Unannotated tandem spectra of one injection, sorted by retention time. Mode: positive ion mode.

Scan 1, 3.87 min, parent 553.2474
553.2463:100 495.2413:27 496.2425:4 437.2387:4

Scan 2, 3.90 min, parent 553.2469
553.2460:100 495.2410:19 437.2314:5 496.2458:5

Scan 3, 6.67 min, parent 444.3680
307.2626:100 444.3685:49 308.2653:23 325.2722:20 99.0439:16 245.2249:11 263.2365:9 109.1015:7 95.0859:6 133.0993:6 123.1175:5 309.2667:5 147.1165:5 121.0998:5 105.0693:4 161.1331:4

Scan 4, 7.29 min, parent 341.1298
282.2788:100 326.3043:17 283.2820:12 255.2311:11 136.9201:4

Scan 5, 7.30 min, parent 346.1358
255.2311:100 283.2816:44 282.2783:36 256.2346:30 284.2841:10 136.9207:6 327.3059:6 154.9310:5

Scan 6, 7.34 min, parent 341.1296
282.2785:100 255.2320:96 283.2809:13 326.3061:9

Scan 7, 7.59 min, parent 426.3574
307.2621:100 308.2665:27 426.3576:19 109.0994:10 309.2656:5 135.1171:4 123.1162:4

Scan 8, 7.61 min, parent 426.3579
307.2633:100 308.2665:21 426.3566:15 95.0851:8 109.0986:7

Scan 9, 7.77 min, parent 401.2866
283.2626:100 296.2945:75 401.2859:48 284.2650:27 297.2963:20 298.3011:5

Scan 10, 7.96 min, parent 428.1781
309.2787:100 310.2815:19 322.3079:16 426.3187:15 323.3084:5 311.2846:4

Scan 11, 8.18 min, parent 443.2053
443.2040:100 283.2632:23 142.9382:22 363.2480:5 284.2642:4

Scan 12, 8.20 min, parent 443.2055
443.2054:100 142.9398:22 283.2622:10 363.2471:9 419.1731:5 319.2199:5

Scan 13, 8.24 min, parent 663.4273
663.4271:100 337.2047:5

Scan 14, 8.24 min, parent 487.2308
487.2299:100 419.1772:23 142.9372:12 485.2876:9 383.1533:8 437.1854:8 401.1678:8 367.2823:8 365.1417:6 402.1671:5 438.1890:4 407.2734:3

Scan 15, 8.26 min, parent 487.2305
487.2308:100 142.9391:11 419.1763:10 367.2790:8 437.1864:7 407.2740:5 365.1452:4 401.1679:4 383.1569:4 420.1805:4 485.2879:3 408.2794:2 384.1596:2

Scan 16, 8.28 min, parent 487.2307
487.2296:100 142.9381:13 419.1755:12 437.1908:7 407.2725:7 367.2805:7 401.1659:5 365.1450:4 383.1543:4 402.1703:3 368.2892:3 442.1913:2 485.2856:2 366.1408:2

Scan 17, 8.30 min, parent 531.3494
531.3481:100 411.3039:12 487.2315:7 142.9361:5 412.3064:5 529.8152:5

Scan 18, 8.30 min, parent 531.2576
531.2559:100 411.3073:11 451.3000:5 142.9376:3 452.3049:2 412.3146:2

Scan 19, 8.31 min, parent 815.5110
815.5104:100 487.2280:10 531.2557:5 488.2302:3

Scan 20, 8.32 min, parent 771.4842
771.4852:100

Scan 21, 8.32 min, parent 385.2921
297.2791:100 324.3245:26 298.2810:18 325.3292:13 385.2943:9 282.2771:6 283.2622:5

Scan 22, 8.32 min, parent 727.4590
727.4604:100

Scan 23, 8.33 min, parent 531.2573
531.2567:100 411.3072:11 142.9385:6 451.3000:5 239.0887:2 427.3055:2 412.3102:2

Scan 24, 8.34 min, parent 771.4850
771.4865:100

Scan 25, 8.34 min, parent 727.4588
727.4592:100

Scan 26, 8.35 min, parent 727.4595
727.4589:100

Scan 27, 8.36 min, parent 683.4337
683.4336:100 371.1635:2

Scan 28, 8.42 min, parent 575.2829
575.2845:100 215.1276:16 283.2615:15 455.3318:10 284.2682:6 572.4517:6 495.3258:4 216.1300:3 247.2054:3 456.3389:2 149.0937:2

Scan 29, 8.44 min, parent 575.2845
575.2834:100 455.3337:10 215.1280:8 283.2649:5 495.3280:4 247.2057:3 456.3405:3 284.2651:3 216.1313:2 572.4638:2 142.9377:2

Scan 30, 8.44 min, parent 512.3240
512.3219:100 283.2628:14 187.1323:9 429.3145:8 509.3380:7 430.3168:6 133.0861:6 284.2639:6 177.1136:5

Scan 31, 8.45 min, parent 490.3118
490.3117:100 401.1673:6 487.8096:5 133.0848:5 487.3599:4 296.3322:4 419.1765:4 487.3064:4 144.0787:3 166.0902:3

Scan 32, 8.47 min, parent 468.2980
468.2988:100 465.3029:12 465.7899:9 355.0799:9 198.9692:8 133.0869:8 333.1839:6

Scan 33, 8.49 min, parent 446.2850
446.2863:100 443.2797:10 443.7737:10 444.2786:9 289.1629:8

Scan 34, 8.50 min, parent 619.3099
619.3088:100 499.3584:7 500.3640:2 539.3511:1 142.9390:1 540.3446:1 247.2029:1

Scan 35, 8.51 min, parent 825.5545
825.5540:100 133.0840:1

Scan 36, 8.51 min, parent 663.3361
663.3367:100 543.3853:4 544.3931:1 563.4019:1 583.3706:1 561.3951:1 545.3951:1

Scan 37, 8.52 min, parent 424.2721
324.3256:100 424.2713:24

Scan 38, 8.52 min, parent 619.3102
619.3094:100 499.3605:7 500.3641:3 133.0854:3 617.4268:3 539.3552:2

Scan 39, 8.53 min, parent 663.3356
663.3353:100 543.3818:4 544.3817:2

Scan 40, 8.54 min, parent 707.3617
707.3618:100 587.4082:4 607.4290:2 588.4084:2 606.4257:1 608.4323:1 605.4152:1

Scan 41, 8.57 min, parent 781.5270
781.5276:100 430.3872:3 311.2896:3

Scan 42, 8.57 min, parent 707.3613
707.3616:100 587.4143:2 608.4363:2

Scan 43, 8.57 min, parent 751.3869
751.3875:100 631.4393:2 649.4549:2 632.4460:2 693.4667:2 651.4588:1

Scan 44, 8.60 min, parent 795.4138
795.4154:100 695.4821:5

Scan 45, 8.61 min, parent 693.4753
693.4758:100

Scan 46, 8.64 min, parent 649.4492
649.4492:100

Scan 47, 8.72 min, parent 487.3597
487.3557:100 429.3174:17 430.3190:3 401.1674:3 485.3454:2

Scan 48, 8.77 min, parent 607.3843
605.4227:100 607.3821:77 282.2803:6 144.0756:6

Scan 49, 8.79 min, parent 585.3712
585.3708:100 177.1115:9 377.2095:5 166.0858:4 297.2436:4

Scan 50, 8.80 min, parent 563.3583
563.3586:100 561.3960:35 133.0853:4 560.8472:3 144.0781:3 166.0883:3 377.2157:3 333.1887:3 282.2746:2 177.1115:2 289.1655:2 560.3569:2

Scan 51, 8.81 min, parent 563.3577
563.3575:100 561.3968:43 377.2146:4 166.0912:4 177.1102:3 560.3561:3 283.2824:3 133.0876:2

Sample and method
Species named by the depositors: Homo sapiens
MS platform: maXis
Health: asthma
Material: child mattress dust
Dataset: Mattress Dust
Keywords: asthma
